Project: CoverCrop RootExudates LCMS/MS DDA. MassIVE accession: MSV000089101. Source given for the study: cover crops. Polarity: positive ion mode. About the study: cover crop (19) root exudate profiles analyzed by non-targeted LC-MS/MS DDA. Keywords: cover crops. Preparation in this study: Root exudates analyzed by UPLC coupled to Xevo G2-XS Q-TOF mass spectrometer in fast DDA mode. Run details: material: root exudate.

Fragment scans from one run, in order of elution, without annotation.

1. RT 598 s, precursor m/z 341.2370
| m/z (Th) | int |
| :--- | :--- |
| 91.0506 | 43 |
| 123.0542 | 38 |
| 141.0771 | 43 |
| 165.1694 | 38 |
| 187.0792 | 43 |
| 219.1205 | 43 |
| 221.1293 | 66 |
| 229.1583 | 58 |
| 300.2359 | 70 |
| 301.0735 | 100 |

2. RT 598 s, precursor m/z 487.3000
| m/z (Th) | int |
| :--- | :--- |
| 138.0356 | 2 |
| 278.9439 | 3 |
| 340.1836 | 3 |
| 365.1476 | 100 |
| 366.1573 | 10 |
| 371.1591 | 3 |
| 382.3994 | 3 |
| 383.1587 | 4 |
| 406.1745 | 3 |
| 452.1872 | 2 |

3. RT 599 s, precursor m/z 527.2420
| m/z (Th) | int |
| :--- | :--- |
| 164.9294 | 91 |
| 182.1557 | 64 |
| 244.0950 | 96 |
| 253.0993 | 73 |
| 259.1032 | 71 |
| 339.1506 | 89 |
| 391.3595 | 69 |
| 445.7970 | 100 |
| 487.1783 | 98 |
| 492.3845 | 82 |

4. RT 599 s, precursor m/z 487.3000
| m/z (Th) | int |
| :--- | :--- |
| 177.1735 | 2 |
| 365.1466 | 100 |
| 371.1655 | 2 |
| 383.1569 | 3 |
| 406.1942 | 4 |
| 472.2681 | 2 |

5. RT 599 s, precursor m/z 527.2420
| m/z (Th) | int |
| :--- | :--- |
| 160.9885 | 17 |
| 227.1814 | 20 |
| 227.2007 | 100 |
| 228.2198 | 20 |
| 265.0829 | 22 |
| 339.1724 | 21 |
| 365.1435 | 22 |
| 383.1487 | 17 |
| 499.2336 | 17 |
| 509.3351 | 17 |

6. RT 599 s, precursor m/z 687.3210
| m/z (Th) | int |
| :--- | :--- |
| 339.1562 | 7 |
| 339.1690 | 13 |
| 340.1710 | 4 |
| 371.1564 | 66 |
| 371.1724 | 49 |
| 372.1525 | 6 |
| 372.1728 | 18 |
| 438.2095 | 4 |
| 538.6569 | 4 |
| 687.3293 | 100 |

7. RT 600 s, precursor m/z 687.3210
| m/z (Th) | int |
| :--- | :--- |
| 247.1486 | 9 |
| 339.1588 | 16 |
| 339.2037 | 8 |
| 371.1619 | 100 |
| 372.1673 | 39 |
| 425.1651 | 7 |
| 589.3761 | 7 |
| 591.7821 | 8 |
| 600.3151 | 19 |
| 608.7952 | 8 |

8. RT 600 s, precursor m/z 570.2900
| m/z (Th) | int |
| :--- | :--- |
| 98.9743 | 5 |
| 105.0758 | 7 |
| 133.0918 | 4 |
| 227.2028 | 100 |
| 228.2150 | 4 |
| 371.1595 | 4 |
| 371.1776 | 4 |
| 413.2894 | 4 |
| 428.0997 | 4 |
| 489.0833 | 4 |

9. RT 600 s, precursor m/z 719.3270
| m/z (Th) | int |
| :--- | :--- |
| 80.0505 | 9 |
| 337.1968 | 9 |
| 371.1063 | 17 |
| 371.1483 | 19 |
| 371.1639 | 100 |
| 372.1735 | 28 |
| 592.8631 | 9 |
| 597.9420 | 11 |
| 661.3685 | 9 |
| 676.5175 | 9 |

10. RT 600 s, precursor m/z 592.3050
| m/z (Th) | int |
| :--- | :--- |
| 162.0974 | 100 |
| 224.1993 | 44 |
| 291.1976 | 48 |
| 322.1722 | 50 |
| 336.0445 | 45 |
| 338.1615 | 42 |
| 371.1721 | 44 |
| 382.2133 | 45 |
| 433.3918 | 55 |
| 581.4644 | 68 |

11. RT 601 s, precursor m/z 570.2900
| m/z (Th) | int |
| :--- | :--- |
| 89.0657 | 5 |
| 133.0831 | 2 |
| 177.1151 | 3 |
| 227.2019 | 100 |
| 228.2048 | 9 |
| 228.2178 | 8 |
| 371.1661 | 2 |

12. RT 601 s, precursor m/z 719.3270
| m/z (Th) | int |
| :--- | :--- |
| 157.0828 | 10 |
| 371.1634 | 100 |
| 371.1921 | 10 |
| 372.1639 | 31 |
| 456.1924 | 10 |
| 523.2523 | 12 |
| 554.0239 | 28 |
| 700.0214 | 12 |
| 701.3695 | 13 |
| 705.7780 | 10 |

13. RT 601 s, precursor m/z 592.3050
| m/z (Th) | int |
| :--- | :--- |
| 113.0599 | 40 |
| 210.1862 | 29 |
| 309.1748 | 32 |
| 314.1545 | 100 |
| 373.3312 | 41 |
| 452.2640 | 29 |
| 531.2933 | 25 |
| 552.2929 | 43 |
| 565.2648 | 28 |
| 574.3767 | 25 |

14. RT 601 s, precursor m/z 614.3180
| m/z (Th) | int |
| :--- | :--- |
| 133.0929 | 4 |
| 227.2015 | 100 |
| 228.2047 | 5 |
| 228.2207 | 2 |
| 315.2041 | 2 |
| 387.1486 | 2 |
| 438.2289 | 3 |
| 531.2133 | 2 |

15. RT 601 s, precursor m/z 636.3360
| m/z (Th) | int |
| :--- | :--- |
| 133.0949 | 52 |
| 166.9311 | 69 |
| 306.1881 | 44 |
| 339.0373 | 49 |
| 372.1685 | 100 |
| 439.2305 | 41 |
| 478.7556 | 49 |
| 530.6506 | 43 |
| 567.5624 | 70 |
| 571.8888 | 43 |

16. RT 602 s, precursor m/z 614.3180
| m/z (Th) | int |
| :--- | :--- |
| 89.0629 | 4 |
| 133.0889 | 6 |
| 227.2019 | 100 |
| 228.1975 | 3 |
| 228.2079 | 5 |
| 228.2196 | 4 |
| 315.2575 | 2 |
| 532.3621 | 4 |
| 597.4113 | 2 |
| 614.3260 | 66 |

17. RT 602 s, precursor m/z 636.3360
| m/z (Th) | int |
| :--- | :--- |
| 105.0702 | 64 |
| 231.2260 | 48 |
| 248.1356 | 66 |
| 275.1769 | 48 |
| 286.9625 | 100 |
| 298.1878 | 62 |
| 318.1489 | 67 |
| 535.0479 | 48 |
| 554.9503 | 67 |
| 564.3317 | 90 |

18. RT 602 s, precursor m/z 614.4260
| m/z (Th) | int |
| :--- | :--- |
| 89.0583 | 4 |
| 133.0844 | 2 |
| 177.1179 | 6 |
| 227.2024 | 100 |
| 228.2068 | 12 |
| 228.2173 | 4 |
| 337.2466 | 3 |
| 371.1616 | 3 |
| 596.4122 | 2 |
| 597.4183 | 3 |

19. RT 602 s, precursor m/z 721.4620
| m/z (Th) | int |
| :--- | :--- |
| 337.1665 | 1 |
| 402.7596 | 1 |
| 440.7267 | 1 |
| 496.2290 | 1 |
| 564.4388 | 1 |
| 662.9319 | 1 |
| 680.9583 | 1 |
| 721.4719 | 100 |

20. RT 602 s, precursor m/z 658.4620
| m/z (Th) | int |
| :--- | :--- |
| 89.0633 | 5 |
| 133.0830 | 4 |
| 227.2044 | 100 |
| 228.2084 | 9 |
| 310.2158 | 3 |
| 415.2430 | 3 |
| 446.7927 | 4 |

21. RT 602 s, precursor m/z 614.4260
| m/z (Th) | int |
| :--- | :--- |
| 89.0613 | 4 |
| 133.0910 | 4 |
| 134.0965 | 2 |
| 161.0589 | 4 |
| 221.1498 | 4 |
| 227.2023 | 100 |
| 228.1994 | 14 |
| 228.2125 | 5 |
| 371.1541 | 2 |
| 542.3010 | 2 |

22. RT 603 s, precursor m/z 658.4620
| m/z (Th) | int |
| :--- | :--- |
| 133.0912 | 8 |
| 177.1124 | 8 |
| 227.2018 | 100 |
| 228.2095 | 20 |
| 239.1495 | 3 |
| 271.2335 | 4 |
| 468.1935 | 2 |
| 512.1525 | 3 |
| 531.0535 | 3 |
| 598.4375 | 4 |

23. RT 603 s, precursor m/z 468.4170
| m/z (Th) | int |
| :--- | :--- |
| 311.2937 | 11 |
| 311.3061 | 6 |
| 328.3137 | 8 |
| 328.3313 | 8 |
| 368.3553 | 100 |
| 369.3558 | 19 |
| 369.3717 | 5 |
| 371.1606 | 3 |
| 371.1841 | 2 |
| 412.3896 | 3 |

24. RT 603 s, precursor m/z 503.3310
| m/z (Th) | int |
| :--- | :--- |
| 132.9919 | 20 |
| 421.1606 | 26 |
| 422.1411 | 100 |
| 422.1660 | 30 |
| 461.3372 | 21 |
| 463.2668 | 28 |

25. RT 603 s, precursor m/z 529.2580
| m/z (Th) | int |
| :--- | :--- |
| 138.0655 | 8 |
| 210.0903 | 14 |
| 237.1123 | 6 |
| 365.1483 | 100 |
| 366.1492 | 17 |
| 385.1825 | 9 |
| 406.1598 | 7 |
| 406.1712 | 23 |
| 407.1735 | 15 |
| 429.2365 | 7 |

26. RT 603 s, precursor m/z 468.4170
| m/z (Th) | int |
| :--- | :--- |
| 102.0942 | 3 |
| 311.2961 | 26 |
| 312.2968 | 7 |
| 328.3127 | 3 |
| 328.3258 | 6 |
| 368.3528 | 100 |
| 369.3567 | 23 |
| 371.1614 | 9 |
| 417.5134 | 4 |

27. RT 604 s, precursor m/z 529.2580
| m/z (Th) | int |
| :--- | :--- |
| 138.0656 | 9 |
| 138.0717 | 9 |
| 210.0865 | 21 |
| 237.1081 | 9 |
| 365.1473 | 100 |
| 366.1479 | 15 |
| 384.1694 | 6 |
| 406.1845 | 17 |
| 429.2197 | 6 |
| 437.2681 | 8 |

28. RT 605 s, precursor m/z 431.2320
| m/z (Th) | int |
| :--- | :--- |
| 123.0204 | 40 |
| 167.0093 | 46 |
| 227.2126 | 60 |
| 248.1258 | 54 |
| 253.1967 | 43 |
| 284.2682 | 100 |
| 307.2040 | 38 |
| 311.1751 | 43 |
| 334.1633 | 46 |
| 350.0567 | 46 |

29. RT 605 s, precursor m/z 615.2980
| m/z (Th) | int |
| :--- | :--- |
| 214.1544 | 45 |
| 243.1804 | 34 |
| 323.1017 | 45 |
| 371.1744 | 55 |
| 436.3065 | 42 |
| 499.2590 | 36 |
| 583.3983 | 35 |
| 594.3363 | 100 |
| 597.1416 | 39 |
| 597.3057 | 35 |

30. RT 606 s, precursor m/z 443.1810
| m/z (Th) | int |
| :--- | :--- |
| 142.9407 | 100 |
| 228.1365 | 28 |
| 249.7996 | 66 |
| 271.2418 | 34 |
| 285.1972 | 18 |
| 301.1561 | 20 |
| 331.1260 | 23 |
| 363.2487 | 25 |
| 363.2717 | 67 |
| 403.1588 | 73 |

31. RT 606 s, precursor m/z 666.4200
| m/z (Th) | int |
| :--- | :--- |
| 184.0753 | 100 |
| 185.0802 | 4 |
| 202.0702 | 3 |
| 233.1059 | 3 |
| 249.1529 | 3 |
| 359.1367 | 3 |
| 517.2759 | 3 |
| 519.2632 | 3 |
| 621.4030 | 4 |
| 625.3553 | 2 |

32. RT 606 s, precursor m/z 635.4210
| m/z (Th) | int |
| :--- | :--- |
| 203.0371 | 3 |
| 360.8649 | 2 |
| 372.1584 | 2 |
| 382.1685 | 2 |
| 403.2834 | 3 |
| 405.2728 | 2 |
| 446.9905 | 2 |
| 585.3726 | 3 |
| 607.3896 | 3 |
| 635.4286 | 100 |

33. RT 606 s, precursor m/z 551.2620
| m/z (Th) | int |
| :--- | :--- |
| 121.1088 | 48 |
| 178.9662 | 33 |
| 179.0422 | 42 |
| 342.3708 | 49 |
| 346.1839 | 62 |
| 371.1743 | 100 |
| 395.1357 | 32 |
| 470.9464 | 33 |
| 493.0829 | 37 |
| 529.3351 | 48 |

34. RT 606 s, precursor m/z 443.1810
| m/z (Th) | int |
| :--- | :--- |
| 102.0907 | 38 |
| 142.9346 | 84 |
| 142.9422 | 87 |
| 143.0893 | 100 |
| 183.0982 | 67 |
| 291.1793 | 54 |
| 301.1330 | 52 |
| 328.2440 | 38 |
| 384.3396 | 48 |
| 403.2394 | 95 |

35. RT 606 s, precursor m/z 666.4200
| m/z (Th) | int |
| :--- | :--- |
| 184.0740 | 100 |
| 311.2999 | 5 |
| 319.2462 | 5 |
| 400.2421 | 4 |
| 450.1575 | 4 |
| 548.7886 | 4 |
| 605.0306 | 3 |
| 614.2854 | 6 |
| 625.2911 | 8 |
| 666.4188 | 16 |

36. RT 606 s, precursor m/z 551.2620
| m/z (Th) | int |
| :--- | :--- |
| 329.1260 | 43 |
| 333.0960 | 48 |
| 346.2080 | 45 |
| 371.1643 | 100 |
| 393.7164 | 54 |
| 398.8230 | 52 |
| 458.3759 | 52 |
| 511.2581 | 46 |
| 513.4798 | 66 |
| 515.3470 | 43 |

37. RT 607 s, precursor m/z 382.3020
| m/z (Th) | int |
| :--- | :--- |
| 95.0929 | 12 |
| 100.1097 | 13 |
| 105.0762 | 16 |
| 152.1461 | 13 |
| 166.1682 | 16 |
| 236.2370 | 58 |
| 264.2315 | 100 |
| 264.2445 | 54 |
| 265.2362 | 17 |
| 341.2169 | 22 |

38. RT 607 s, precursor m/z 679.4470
| m/z (Th) | int |
| :--- | :--- |
| 186.0819 | 83 |
| 255.1342 | 76 |
| 372.4228 | 51 |
| 420.0720 | 46 |
| 481.2229 | 100 |
| 494.4349 | 35 |
| 551.3860 | 41 |
| 620.4566 | 51 |
| 622.4495 | 45 |
| 661.4039 | 55 |

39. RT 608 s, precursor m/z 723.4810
| m/z (Th) | int |
| :--- | :--- |
| 184.1401 | 77 |
| 257.9932 | 97 |
| 534.3144 | 60 |
| 602.0003 | 86 |
| 624.1021 | 86 |
| 683.2051 | 60 |
| 687.4482 | 80 |
| 689.3720 | 71 |
| 702.3639 | 100 |
| 714.4918 | 69 |

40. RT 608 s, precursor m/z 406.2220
| m/z (Th) | int |
| :--- | :--- |
| 135.0506 | 22 |
| 157.1067 | 29 |
| 243.0444 | 13 |
| 253.1469 | 22 |
| 305.8994 | 14 |
| 324.1730 | 100 |
| 324.1921 | 18 |
| 325.1675 | 18 |
| 325.1862 | 29 |
| 339.1530 | 13 |

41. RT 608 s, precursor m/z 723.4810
| m/z (Th) | int |
| :--- | :--- |
| 210.1060 | 14 |
| 255.9867 | 8 |
| 351.2870 | 9 |
| 371.1833 | 7 |
| 406.1578 | 7 |
| 438.2155 | 10 |
| 582.5715 | 7 |
| 606.7023 | 13 |
| 640.9898 | 17 |
| 723.4836 | 100 |

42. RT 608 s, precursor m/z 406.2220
| m/z (Th) | int |
| :--- | :--- |
| 165.0892 | 14 |
| 175.1564 | 15 |
| 199.0173 | 18 |
| 281.1083 | 12 |
| 286.9770 | 12 |
| 324.1709 | 100 |
| 324.1881 | 24 |
| 325.1701 | 23 |
| 346.2088 | 19 |
| 366.2508 | 12 |

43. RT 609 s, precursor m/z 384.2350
| m/z (Th) | int |
| :--- | :--- |
| 77.0425 | 12 |
| 83.0900 | 6 |
| 178.0625 | 6 |
| 220.1115 | 100 |
| 283.1535 | 8 |
| 302.1844 | 31 |
| 302.1969 | 15 |
| 325.0893 | 6 |
| 343.2183 | 16 |
| 344.1846 | 7 |

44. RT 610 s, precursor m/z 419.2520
| m/z (Th) | int |
| :--- | :--- |
| 215.0344 | 68 |
| 237.1102 | 60 |
| 237.1559 | 84 |
| 276.1969 | 60 |
| 293.1459 | 62 |
| 295.8397 | 94 |
| 372.2806 | 76 |
| 372.2967 | 100 |
| 373.2849 | 70 |
| 419.2477 | 98 |

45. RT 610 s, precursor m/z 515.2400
| m/z (Th) | int |
| :--- | :--- |
| 103.0353 | 69 |
| 159.1412 | 62 |
| 195.0118 | 67 |
| 269.1002 | 71 |
| 359.1459 | 60 |
| 361.9908 | 100 |
| 425.1946 | 67 |
| 431.1141 | 81 |
| 433.1270 | 64 |
| 454.3425 | 71 |

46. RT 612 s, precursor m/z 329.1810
| m/z (Th) | int |
| :--- | :--- |
| 119.0153 | 10 |
| 131.0859 | 12 |
| 187.1079 | 100 |
| 187.1198 | 55 |
| 199.1114 | 18 |
| 213.1029 | 11 |
| 214.1360 | 12 |
| 227.1400 | 26 |
| 269.1918 | 16 |
| 309.0817 | 14 |

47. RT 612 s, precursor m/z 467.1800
| m/z (Th) | int |
| :--- | :--- |
| 198.9676 | 46 |
| 242.9563 | 61 |
| 311.0901 | 50 |
| 333.9725 | 12 |
| 355.0821 | 100 |
| 405.2915 | 23 |
| 427.2533 | 22 |
| 431.2819 | 18 |
| 432.2836 | 16 |
| 433.3665 | 14 |

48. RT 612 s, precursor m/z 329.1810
| m/z (Th) | int |
| :--- | :--- |
| 165.1191 | 6 |
| 171.0785 | 11 |
| 172.0856 | 10 |
| 187.1105 | 100 |
| 187.1187 | 56 |
| 188.1157 | 24 |
| 199.1131 | 15 |
| 213.1302 | 11 |
| 227.1371 | 7 |
| 227.1470 | 7 |

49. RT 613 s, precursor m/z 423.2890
| m/z (Th) | int |
| :--- | :--- |
| 131.0864 | 13 |
| 178.9733 | 23 |
| 179.0786 | 20 |
| 263.1760 | 21 |
| 264.1808 | 19 |
| 264.1977 | 13 |
| 281.1808 | 100 |
| 282.1879 | 21 |
| 376.3222 | 48 |
| 383.2055 | 16 |

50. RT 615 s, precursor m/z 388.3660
| m/z (Th) | int |
| :--- | :--- |
| 91.0548 | 71 |
| 154.1590 | 14 |
| 204.9453 | 9 |
| 221.1335 | 8 |
| 265.1597 | 10 |
| 267.9794 | 8 |
| 296.3320 | 100 |
| 347.1331 | 15 |
| 347.2021 | 14 |
| 381.2003 | 7 |

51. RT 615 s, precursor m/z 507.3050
| m/z (Th) | int |
| :--- | :--- |
| 273.1487 | 4 |
| 355.0740 | 10 |
| 383.1087 | 8 |
| 383.1278 | 6 |
| 384.1337 | 5 |
| 385.1184 | 9 |
| 386.1200 | 4 |
| 426.1498 | 7 |
| 466.3978 | 9 |
| 467.2074 | 100 |

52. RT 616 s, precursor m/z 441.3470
| m/z (Th) | int |
| :--- | :--- |
| 95.0858 | 73 |
| 105.0726 | 44 |
| 109.1013 | 50 |
| 135.1181 | 70 |
| 149.1309 | 49 |
| 161.1329 | 55 |
| 201.1689 | 38 |
| 203.1804 | 51 |
| 217.1977 | 40 |
| 423.3685 | 100 |

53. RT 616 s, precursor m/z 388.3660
| m/z (Th) | int |
| :--- | :--- |
| 91.0544 | 34 |
| 92.0560 | 13 |
| 212.1543 | 10 |
| 236.2355 | 10 |
| 296.3302 | 100 |
| 297.3344 | 27 |
| 307.1761 | 31 |
| 308.2035 | 12 |
| 325.0397 | 14 |
| 348.2641 | 15 |

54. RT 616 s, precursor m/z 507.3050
| m/z (Th) | int |
| :--- | :--- |
| 220.0720 | 8 |
| 284.9978 | 8 |
| 355.0802 | 23 |
| 371.1644 | 9 |
| 384.1281 | 10 |
| 385.0943 | 13 |
| 385.1167 | 64 |
| 407.8028 | 11 |
| 426.1428 | 9 |
| 467.2101 | 100 |

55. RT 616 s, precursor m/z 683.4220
| m/z (Th) | int |
| :--- | :--- |
| 293.2084 | 49 |
| 345.2442 | 63 |
| 396.1172 | 47 |
| 434.8248 | 51 |
| 465.2026 | 100 |
| 523.9793 | 53 |
| 533.9543 | 47 |
| 604.2561 | 78 |
| 619.6863 | 59 |
| 643.2299 | 51 |

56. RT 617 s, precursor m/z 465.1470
| m/z (Th) | int |
| :--- | :--- |
| 205.0074 | 5 |
| 208.0791 | 5 |
| 269.9450 | 7 |
| 297.0988 | 5 |
| 303.2279 | 5 |
| 317.2494 | 6 |
| 377.0852 | 8 |
| 385.2934 | 100 |
| 386.2974 | 20 |
| 423.2535 | 5 |

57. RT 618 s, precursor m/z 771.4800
| m/z (Th) | int |
| :--- | :--- |
| 136.0929 | 1 |
| 171.0674 | 1 |
| 314.0181 | 1 |
| 555.5347 | 1 |
| 641.3391 | 1 |
| 671.4111 | 1 |
| 682.3063 | 1 |
| 690.9890 | 1 |
| 755.7726 | 1 |
| 771.4865 | 100 |

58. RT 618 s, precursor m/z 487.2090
| m/z (Th) | int |
| :--- | :--- |
| 365.1128 | 2 |
| 365.1479 | 100 |

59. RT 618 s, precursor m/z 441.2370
| m/z (Th) | int |
| :--- | :--- |
| 120.0961 | 28 |
| 123.1141 | 29 |
| 135.1112 | 25 |
| 187.1528 | 31 |
| 226.2152 | 26 |
| 242.2142 | 25 |
| 267.1094 | 27 |
| 400.2029 | 26 |
| 401.2167 | 25 |
| 441.2309 | 100 |

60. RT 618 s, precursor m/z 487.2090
| m/z (Th) | int |
| :--- | :--- |
| 319.1367 | 2 |
| 365.1474 | 100 |
| 367.2872 | 7 |
| 371.1620 | 5 |
| 383.1570 | 2 |
| 389.2323 | 3 |
| 405.2177 | 2 |
| 441.8094 | 3 |
| 470.2392 | 3 |
